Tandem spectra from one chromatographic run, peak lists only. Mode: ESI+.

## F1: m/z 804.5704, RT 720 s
major (>25%)	184.074
moderate (5-25%)	117.091 / 146.981 / 625.519 / 749.504
minor (<5%)	175.134

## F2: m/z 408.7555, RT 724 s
major (>25%)	86.096 / 109.026 / 140.999 / 166.999 / 181.015 / 184.071 / 191.002 / 198.991 / 203.019 / 219.062 / 264.269 / 300.008 / 329.158 / 337.166 / 339.157 / 339.183 / 354.197 / 357.195 / 379.255 / 386.748 / 395.754 / 406.320

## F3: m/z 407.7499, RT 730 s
major (>25%)	102.094 / 107.070 / 140.984 / 142.989 / 163.016 / 174.992 / 184.074 / 185.017 / 189.002 / 197.053 / 203.024 / 205.019 / 225.045 / 229.042 / 253.053 / 261.073 / 269.109 / 335.145 / 337.167 / 354.197 / 357.194 / 407.750

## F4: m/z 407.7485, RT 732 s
major (>25%)	123.117 / 169.041 / 170.999 / 174.990 / 184.074 / 185.013 / 186.988 / 189.007 / 191.003 / 203.026 / 225.039 / 226.052 / 227.059 / 241.061 / 265.265 / 333.136 / 334.174 / 337.172 / 339.163 / 341.185 / 393.978 / 407.746

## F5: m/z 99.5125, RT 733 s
major (>25%)	88.004 / 89.003 / 97.009 / 98.008

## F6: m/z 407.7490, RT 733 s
major (>25%)	86.101 / 124.983 / 136.992 / 157.018 / 163.016 / 166.997 / 170.994 / 174.991 / 183.016 / 184.070 / 189.005 / 191.008 / 337.167 / 339.158 / 357.211 / 367.334 / 407.745
moderate (5-25%)	109.102 / 166.061 / 185.007 / 215.186 / 389.734

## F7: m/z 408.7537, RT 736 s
major (>25%)	86.098 / 184.073 / 189.010 / 337.168
moderate (5-25%)	109.103 / 110.103 / 142.999 / 149.190 / 173.010 / 174.989 / 203.027 / 223.021 / 225.050 / 228.938 / 233.910 / 241.082 / 241.247 / 264.277 / 299.145 / 334.159 / 339.172 / 407.243

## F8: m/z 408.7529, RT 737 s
major (>25%)	86.097 / 124.997 / 130.999 / 163.017 / 167.039 / 174.993 / 184.075 / 189.007 / 203.034 / 232.069 / 243.048 / 336.181 / 337.167 / 340.159 / 354.193 / 357.192 / 360.337
moderate (5-25%)	154.995 / 181.022 / 338.166 / 339.160 / 367.195

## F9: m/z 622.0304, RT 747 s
major (>25%)	619.368 / 622.028
moderate (5-25%)	160.107 / 212.916 / 221.940 / 265.941 / 269.948 / 413.986 / 416.960 / 494.435 / 498.453 / 558.024 / 618.492 / 620.364 / 620.419
minor (<5%)	215.169 / 243.938 / 309.953 / 320.752 / 378.006 / 476.004 / 611.327

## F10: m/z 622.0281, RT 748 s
major (>25%)	619.368 / 622.027
moderate (5-25%)	245.940 / 331.953 / 573.364 / 620.378
minor (<5%)	182.973 / 202.957 / 233.168 / 265.259 / 270.924 / 290.915 / 329.963 / 413.981 / 436.305 / 475.984 / 498.749 / 527.359 / 541.005 / 573.538 / 574.330 / 618.680

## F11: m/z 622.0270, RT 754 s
major (>25%)	619.367 / 622.028
moderate (5-25%)	232.991 / 247.936 / 267.943 / 329.957 / 373.981 / 540.008 / 619.412 / 619.601 / 620.334
minor (<5%)	139.118 / 164.098 / 167.826 / 185.958 / 192.994 / 250.261 / 309.847 / 475.994 / 561.369 / 573.118 / 620.382

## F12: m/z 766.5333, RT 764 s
major (>25%)	184.074 / 623.505 / 624.509 / 764.522
moderate (5-25%)	185.078 / 313.274 / 625.508 / 762.593 / 763.596 / 766.532
minor (<5%)	354.283

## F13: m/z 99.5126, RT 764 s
major (>25%)	88.006 / 97.011
moderate (5-25%)	74.937 / 98.011

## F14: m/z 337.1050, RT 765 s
major (>25%)	337.107
moderate (5-25%)	126.049 / 133.088 / 225.188 / 290.875 / 296.071 / 317.131 / 329.946 / 335.137 / 335.221
minor (<5%)	233.063

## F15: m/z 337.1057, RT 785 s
major (>25%)	337.106
moderate (5-25%)	96.015 / 123.117 / 149.055 / 169.092 / 191.181 / 205.065 / 209.106 / 220.176 / 268.787 / 317.209 / 325.933 / 335.221
minor (<5%)	122.103 / 125.012 / 176.100 / 205.104 / 262.164 / 320.244 / 335.136

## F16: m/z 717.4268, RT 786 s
major (>25%)	497.280 / 498.285 / 717.426
moderate (5-25%)	87.044 / 184.072 / 193.158 / 194.163 / 441.216 / 577.508
minor (<5%)	221.151 / 229.143 / 243.134 / 578.520 / 714.478

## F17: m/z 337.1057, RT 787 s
major (>25%)	337.110
moderate (5-25%)	81.068 / 137.059 / 188.056 / 296.334 / 317.031 / 335.157 / 335.180 / 335.214 / 335.296
minor (<5%)	118.872 / 214.122 / 269.915 / 280.074

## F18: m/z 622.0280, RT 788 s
major (>25%)	619.366 / 622.026
moderate (5-25%)	81.034 / 85.107 / 117.093 / 173.025 / 186.124 / 269.933 / 302.220 / 371.236 / 371.962 / 409.262 / 438.786 / 540.004 / 549.190 / 573.354 / 618.412 / 620.373
minor (<5%)	122.060 / 182.015 / 267.178 / 440.041

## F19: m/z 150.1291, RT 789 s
major (>25%)	150.127
moderate (5-25%)	91.054 / 135.109

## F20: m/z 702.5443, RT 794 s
major (>25%)	184.075 / 339.292 / 364.262 / 698.962 / 702.551
moderate (5-25%)	121.100 / 185.075 / 266.288 / 279.271 / 308.295 / 311.261 / 313.274 / 314.273 / 340.288 / 390.273 / 462.309 / 463.305 / 561.536 / 562.521 / 675.954 / 699.458 / 700.433

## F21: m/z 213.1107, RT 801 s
major (>25%)	130.087 / 213.110
moderate (5-25%)	131.091 / 141.080 / 170.194

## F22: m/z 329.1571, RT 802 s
major (>25%)	329.156
moderate (5-25%)	90.979 / 140.950 / 194.865 / 197.859 / 235.893 / 237.895 / 240.882 / 253.851 / 254.904 / 262.890 / 263.888 / 265.883 / 271.112 / 273.194 / 281.905 / 282.904 / 283.163 / 283.882 / 284.154 / 295.226 / 296.182

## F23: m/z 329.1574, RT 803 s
major (>25%)	329.160
moderate (5-25%)	80.946 / 140.960 / 149.061 / 218.071 / 228.896 / 230.888 / 240.852 / 241.037 / 241.881 / 246.908 / 254.916 / 255.895 / 258.886 / 263.864 / 263.894 / 281.903 / 282.906 / 283.152 / 304.914 / 311.052 / 327.166

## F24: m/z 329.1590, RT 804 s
major (>25%)	263.891 / 280.911 / 329.158
moderate (5-25%)	207.125 / 215.881 / 232.875 / 236.909 / 238.882 / 240.870 / 245.860 / 259.881 / 260.893 / 262.890 / 264.893 / 278.928 / 279.899 / 281.904 / 282.897 / 283.143 / 285.819 / 294.183 / 305.967

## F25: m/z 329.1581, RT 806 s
major (>25%)	263.888 / 281.904 / 329.154
moderate (5-25%)	90.976 / 91.983 / 115.963 / 117.960 / 159.951 / 183.100 / 193.873 / 230.886 / 232.884 / 235.895 / 243.047 / 246.181 / 253.905 / 282.920 / 283.132 / 284.143 / 286.311 / 287.323 / 306.909

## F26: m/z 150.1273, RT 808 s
major (>25%)	150.126
moderate (5-25%)	80.949 / 109.043 / 134.098 / 135.108

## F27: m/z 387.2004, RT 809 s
major (>25%)	385.259 / 387.199
moderate (5-25%)	149.010 / 155.067 / 224.853 / 270.977 / 341.201 / 342.203 / 354.406 / 369.100 / 385.295
minor (<5%)	207.004 / 283.151 / 284.153 / 340.346

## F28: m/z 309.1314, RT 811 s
major (>25%)	309.131
moderate (5-25%)	83.086 / 140.901 / 175.075 / 184.887 / 202.902 / 206.033 / 250.118 / 261.975 / 263.163 / 270.281 / 299.056 / 306.896 / 307.107

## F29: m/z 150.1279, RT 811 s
major (>25%)	150.126
moderate (5-25%)	82.950 / 105.033 / 110.071 / 111.011 / 141.072

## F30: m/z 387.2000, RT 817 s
major (>25%)	385.259 / 387.201
moderate (5-25%)	184.072 / 203.005 / 217.954 / 222.061 / 240.239 / 341.191 / 342.189 / 344.302 / 358.812 / 367.452 / 380.928
minor (<5%)	90.975 / 140.956 / 159.007 / 283.147 / 284.809 / 340.301 / 340.350 / 377.744 / 385.191

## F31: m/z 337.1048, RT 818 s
major (>25%)	337.107
moderate (5-25%)	83.083 / 115.964 / 132.990 / 158.025 / 159.013 / 167.087 / 182.040 / 189.034 / 192.009 / 235.100 / 267.702 / 277.182 / 288.722 / 308.227 / 315.739 / 318.171 / 324.735 / 325.747 / 327.243 / 335.216 / 335.296

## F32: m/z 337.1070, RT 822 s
major (>25%)	337.105
moderate (5-25%)	80.939 / 90.958 / 115.966 / 142.981 / 170.161 / 190.966 / 191.010 / 214.039 / 231.947 / 291.163 / 291.214 / 296.325 / 317.133 / 319.223 / 326.910 / 333.744 / 335.208
minor (<5%)	288.945

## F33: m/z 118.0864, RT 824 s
major (>25%)	118.086
moderate (5-25%)	76.932

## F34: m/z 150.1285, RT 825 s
major (>25%)	150.130
moderate (5-25%)	91.055 / 134.095
minor (<5%)	82.946

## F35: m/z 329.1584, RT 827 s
major (>25%)	329.155
moderate (5-25%)	90.976 / 95.085 / 134.998 / 158.962 / 222.868 / 230.882 / 235.897 / 236.893 / 240.872 / 242.867 / 245.890 / 253.898 / 255.906 / 263.887 / 281.900 / 283.150 / 286.988 / 290.149 / 299.926 / 305.006 / 327.146

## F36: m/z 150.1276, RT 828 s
major (>25%)	150.126
moderate (5-25%)	80.947 / 82.945 / 91.054 / 111.019

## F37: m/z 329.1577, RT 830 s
major (>25%)	263.891 / 281.900 / 283.154 / 329.160
moderate (5-25%)	90.977 / 98.982 / 117.957 / 155.144 / 158.963 / 163.842 / 195.012 / 212.879 / 235.905 / 236.897 / 245.886 / 258.861 / 261.883 / 264.904 / 265.892 / 270.148 / 310.316 / 327.248

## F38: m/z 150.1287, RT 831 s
major (>25%)	150.130
moderate (5-25%)	80.948 / 105.034 / 118.969
minor (<5%)	135.101

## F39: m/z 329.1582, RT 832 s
major (>25%)	329.158
moderate (5-25%)	90.978 / 187.905 / 190.977 / 209.907 / 228.867 / 229.898 / 230.893 / 234.891 / 238.831 / 245.886 / 262.892 / 263.893 / 268.998 / 270.187 / 282.903 / 283.153 / 286.318 / 286.909 / 312.095 / 327.212 / 327.391

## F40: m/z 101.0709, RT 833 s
major (>25%)	101.071
moderate (5-25%)	100.113
minor (<5%)	101.043

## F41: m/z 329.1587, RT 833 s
major (>25%)	263.895 / 329.157
moderate (5-25%)	119.958 / 133.970 / 197.100 / 204.985 / 222.862 / 227.880 / 230.890 / 233.904 / 253.911 / 255.900 / 262.901 / 281.902 / 283.155 / 283.887 / 285.822 / 286.909 / 289.167 / 304.921 / 327.117
minor (<5%)	239.891

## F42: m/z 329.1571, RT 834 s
major (>25%)	329.158
moderate (5-25%)	80.948 / 90.979 / 107.968 / 150.115 / 202.896 / 206.888 / 212.880 / 214.891 / 230.892 / 236.902 / 240.871 / 247.902 / 258.914 / 263.891 / 267.156 / 281.910 / 286.914 / 286.989 / 290.832 / 327.257 / 327.375

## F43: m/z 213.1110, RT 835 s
major (>25%)	213.109
moderate (5-25%)	130.046 / 130.089 / 131.090 / 145.078 / 173.095 / 174.957

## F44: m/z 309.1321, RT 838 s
major (>25%)	309.135
moderate (5-25%)	80.940 / 82.943 / 98.062 / 137.055 / 155.041 / 187.076 / 248.052 / 278.217 / 307.194
minor (<5%)	128.889 / 135.002 / 138.900 / 188.145 / 189.830 / 201.974

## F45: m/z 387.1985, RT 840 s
major (>25%)	385.257 / 387.199
moderate (5-25%)	107.059 / 184.879 / 216.924 / 339.347 / 341.196 / 369.977
minor (<5%)	132.008 / 148.934 / 162.045 / 197.022 / 201.986 / 218.916 / 244.849 / 255.123 / 297.114 / 317.913 / 323.966 / 329.158 / 363.023 / 385.148

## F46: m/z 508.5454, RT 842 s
major (>25%)	508.548
moderate (5-25%)	256.256 / 284.298
minor (<5%)	99.080 / 107.965 / 135.971 / 149.939 / 158.022 / 173.025 / 216.918 / 252.907 / 270.311 / 283.282 / 296.820 / 341.369 / 405.001 / 449.191 / 471.778 / 471.809 / 476.382 / 505.340 / 506.929

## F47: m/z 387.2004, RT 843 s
major (>25%)	385.258 / 387.200
moderate (5-25%)	148.937 / 192.904 / 263.140 / 283.151 / 321.324 / 344.767 / 385.206
minor (<5%)	90.976 / 157.977 / 163.069 / 228.940 / 231.149 / 233.117 / 265.104 / 298.968 / 339.343 / 341.200 / 348.968 / 367.923 / 368.015

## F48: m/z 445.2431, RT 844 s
major (>25%)	445.242
moderate (5-25%)	443.303 / 443.340
minor (<5%)	107.964 / 163.003 / 174.051 / 179.070 / 193.000 / 205.097 / 206.888 / 238.903 / 267.270 / 282.275 / 339.179 / 353.677 / 358.196 / 399.254 / 400.235 / 402.719 / 425.299 / 443.213 / 443.266

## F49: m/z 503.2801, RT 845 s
major (>25%)	503.280
moderate (5-25%)	81.078 / 90.976 / 132.995 / 169.040 / 399.209 / 411.283 / 422.398 / 457.272 / 464.314 / 501.246 / 501.342
minor (<5%)	191.906 / 216.924 / 218.915 / 301.127 / 320.866 / 336.115 / 457.388 / 462.905 / 500.329 / 500.917

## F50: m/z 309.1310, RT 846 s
major (>25%)	309.133
moderate (5-25%)	80.935 / 80.946 / 135.041 / 142.898 / 145.122 / 192.078 / 240.963 / 242.845 / 265.139 / 266.046 / 273.141 / 307.184

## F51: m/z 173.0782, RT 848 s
major (>25%)	173.079
moderate (5-25%)	130.020 / 130.057 / 147.093 / 151.937 / 169.954

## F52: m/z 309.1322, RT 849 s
major (>25%)	309.130
moderate (5-25%)	97.105 / 178.128 / 184.900 / 190.907 / 257.199 / 270.289 / 292.194 / 307.172
minor (<5%)	80.945 / 140.901 / 140.941 / 170.986 / 222.148 / 240.902 / 256.922 / 307.142

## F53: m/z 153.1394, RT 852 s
major (>25%)	153.140
moderate (5-25%)	109.081

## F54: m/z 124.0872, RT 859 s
major (>25%)	124.087
minor (<5%)	83.058

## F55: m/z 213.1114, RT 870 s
major (>25%)	213.109
moderate (5-25%)	96.084 / 97.102 / 119.049 / 130.087 / 131.090 / 168.060 / 170.187 / 174.104
minor (<5%)	130.067

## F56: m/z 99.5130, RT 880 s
major (>25%)	88.005 / 97.010
moderate (5-25%)	98.007
minor (<5%)	89.002

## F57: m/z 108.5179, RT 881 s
major (>25%)	87.004 / 96.011 / 97.009 / 98.014
moderate (5-25%)	77.002 / 86.008 / 87.032 / 89.013 / 92.946 / 97.947 / 100.014 / 102.941 / 105.846 / 106.016
minor (<5%)	88.025 / 97.102

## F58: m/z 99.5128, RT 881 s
major (>25%)	88.005 / 97.010 / 98.008
moderate (5-25%)	87.004 / 89.005 / 96.010

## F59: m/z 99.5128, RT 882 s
major (>25%)	87.004 / 96.010 / 97.010
moderate (5-25%)	88.004 / 88.020 / 89.003 / 98.006
minor (<5%)	90.948

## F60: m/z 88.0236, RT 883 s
major (>25%)	78.001 / 86.006

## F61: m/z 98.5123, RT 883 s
major (>25%)	87.004 / 88.005 / 96.010 / 97.010
moderate (5-25%)	78.001 / 79.000 / 88.028 / 90.949

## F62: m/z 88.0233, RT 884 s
major (>25%)	77.999 / 86.004

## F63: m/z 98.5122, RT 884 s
major (>25%)	87.004 / 96.009
moderate (5-25%)	90.946 / 97.011

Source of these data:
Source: Mus musculus
Acquired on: maXis
Material: fetal intestine
Treatment: poly I:C, no Streptococcus
Data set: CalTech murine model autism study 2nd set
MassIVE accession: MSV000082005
